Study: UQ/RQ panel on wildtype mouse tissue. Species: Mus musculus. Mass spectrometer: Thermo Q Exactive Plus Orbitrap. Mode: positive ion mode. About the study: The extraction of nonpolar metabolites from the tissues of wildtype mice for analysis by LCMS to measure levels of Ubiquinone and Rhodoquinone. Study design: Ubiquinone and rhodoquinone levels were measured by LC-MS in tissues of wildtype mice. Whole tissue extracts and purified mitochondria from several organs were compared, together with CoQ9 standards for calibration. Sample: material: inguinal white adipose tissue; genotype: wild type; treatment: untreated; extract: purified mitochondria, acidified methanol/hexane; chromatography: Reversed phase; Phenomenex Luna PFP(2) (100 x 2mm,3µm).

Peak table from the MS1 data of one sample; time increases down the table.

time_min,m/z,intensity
8.99,857.7,1.4e4
8.99,643.5,1.6e4
8.99,634.5,6.4e4
8.99,612.6,5.5e4
8.99,638.6,3.1e4
8.99,688.5,2.7e4
8.99,611.6,2.3e4
8.99,673.5,1.7e4
8.99,644.5,3.7e4
9.00,766.5,2.7e4
9.00,716.6,2.4e4
9.00,610.6,5.1e4
9.00,615.6,9.3e4
9.00,612.6,6.2e4
9.00,641.4,5.8e4
9.00,614.6,4.3e4
9.00,628.5,3.7e4
9.00,672.5,3.2e4
9.00,640.6,2.9e4
9.00,688.5,2.6e4
9.01,601.5,1.7e4
9.01,641.4,4.0e4
9.01,669.6,2.2e4
9.01,766.5,3.4e4
9.01,621.4,3.4e4
9.01,647.5,1.5e4
9.01,624.6,1.4e4
9.02,688.5,2.9e4
9.02,613.6,2.3e4
9.02,668.6,5.1e4
9.02,716.5,2.1e4
9.02,702.4,2.0e4
9.02,644.5,3.9e4
9.02,672.5,3.2e4
9.02,611.6,2.1e4
9.02,857.7,1.5e4
9.02,700.6,1.4e4
9.03,628.5,3.3e4
9.03,669.6,2.3e4
9.04,620.4,7.1e4
9.04,631.6,2.7e4
9.04,600.5,2.6e4
9.04,613.6,2.4e4
9.04,697.7,2.1e4
9.04,767.5,1.7e4
9.04,628.5,3.7e4
9.04,716.6,2.1e4
9.04,601.5,1.7e4
9.04,681.5,6.1e4
9.04,610.6,4.7e4
9.04,640.6,2.7e4
9.04,638.6,2.5e4
9.04,760.6,1.7e4
9.04,669.6,2.2e4
9.04,947.7,1.4e4
9.05,612.6,5.9e4
9.05,641.4,5.5e4
9.05,667.6,1.4e4
9.05,616.6,4.2e4
9.05,819.6,1.4e4
9.05,641.6,1.4e4
9.05,600.5,2.2e4
9.06,603.5,8.8e4
9.06,628.5,3.6e4
9.06,686.4,3.6e4
9.06,688.5,2.8e4
9.06,766.5,2.7e4
9.06,744.6,1.3e4
9.06,660.5,2.5e4
9.06,702.5,1.7e4
9.07,669.6,2.2e4
9.08,616.6,4.3e4
9.08,688.5,2.5e4
9.08,702.4,1.9e4
9.08,734.8,1.4e4
9.09,640.6,2.6e4
9.10,641.4,4.7e4
9.10,610.6,4.8e4
9.10,613.6,2.2e4
9.10,603.5,8.7e4
9.10,610.2,1.5e4
9.10,628.5,4.0e4
9.10,669.6,2.2e4
9.10,744.6,1.4e4
9.11,686.4,3.2e4
9.11,638.6,2.6e4
9.11,716.5,2.4e4
9.11,611.7,1.7e4
9.11,704.5,1.7e4
9.11,610.2,1.3e4
9.12,668.6,4.4e4
9.12,610.6,4.6e4
9.13,641.6,1.4e4
9.13,603.5,9.0e4
9.13,620.4,7.0e4
9.13,644.5,4.2e4
9.13,688.5,2.9e4
9.13,672.5,2.9e4
9.13,857.6,1.4e4
9.13,641.4,5.3e4
9.13,610.6,4.5e4
9.13,640.6,2.5e4
9.13,629.5,1.5e4
9.14,681.5,6.2e4
9.14,716.6,2.4e4
9.14,669.6,2.0e4
9.14,744.6,1.6e4
9.14,612.6,5.1e4
9.14,610.6,5.1e4
9.14,642.5,2.8e4
9.14,638.6,2.6e4
9.14,702.5,2.0e4
9.14,640.6,2.4e4
9.15,688.5,2.8e4
9.15,601.5,1.7e4
9.15,703.5,1.3e4
9.16,638.6,2.4e4
9.16,601.5,1.8e4
9.16,659.5,1.5e4
9.16,612.6,4.9e4
9.16,628.5,3.7e4
9.16,766.5,3.0e4
9.16,640.6,2.7e4
9.16,669.6,2.1e4
9.16,702.5,1.7e4
9.17,603.5,8.8e4
9.17,610.6,4.9e4
9.17,641.4,4.0e4
9.17,696.6,3.6e4
9.18,668.6,5.1e4
9.18,638.6,2.5e4
9.18,697.7,2.0e4
9.18,641.4,6.2e4
9.18,612.6,5.9e4
9.18,614.6,4.7e4
9.18,686.5,3.4e4
9.18,943.7,2.4e4
9.18,819.6,1.6e4
9.19,669.6,2.1e4
9.19,874.8,1.3e4
9.19,628.5,2.9e4
9.19,604.5,3.7e4
9.19,613.6,2.7e4
9.19,688.5,2.5e4
9.19,702.4,2.0e4
9.19,630.6,1.9e4
9.19,702.5,1.8e4
9.20,641.4,5.6e4
9.20,629.5,1.4e4
9.20,744.6,1.4e4
9.20,685.4,7.3e4
9.20,604.5,3.8e4
9.20,766.5,3.2e4
9.20,892.7,2.7e4
9.20,681.5,5.4e4
9.20,610.6,5.1e4
9.20,616.6,4.3e4
9.20,696.7,4.1e4
9.20,644.5,3.7e4
9.20,738.5,1.4e4
9.21,628.5,3.6e4
9.21,697.7,2.0e4
9.21,640.6,2.6e4
9.22,641.4,4.3e4
9.22,672.5,2.9e4
9.22,702.5,1.7e4
9.22,603.5,9.5e4
9.22,613.6,2.2e4
9.22,697.7,1.7e4
9.22,638.6,2.8e4
9.23,644.5,4.0e4
9.23,719.5,1.5e4
9.23,634.5,6.3e4
9.23,610.6,4.7e4
9.23,660.5,2.3e4
9.23,700.6,1.4e4
9.24,672.5,3.1e4
9.24,702.5,1.9e4
9.24,774.6,1.6e4
9.24,628.5,3.6e4
9.24,669.6,2.3e4
9.24,638.6,2.5e4
9.24,697.7,1.8e4
9.25,641.4,5.2e4
9.25,616.6,4.4e4
9.25,766.5,3.3e4
9.25,672.5,3.0e4
9.25,688.5,2.8e4
9.25,640.6,2.6e4
9.25,601.5,1.6e4
9.25,819.6,1.4e4
9.25,612.6,6.6e4
9.25,614.6,4.7e4
9.25,610.6,4.7e4
9.25,907.7,4.1e4
9.25,631.6,2.7e4
9.25,716.6,2.4e4
9.25,702.5,1.7e4
9.25,839.6,1.5e4
9.25,641.4,5.7e4
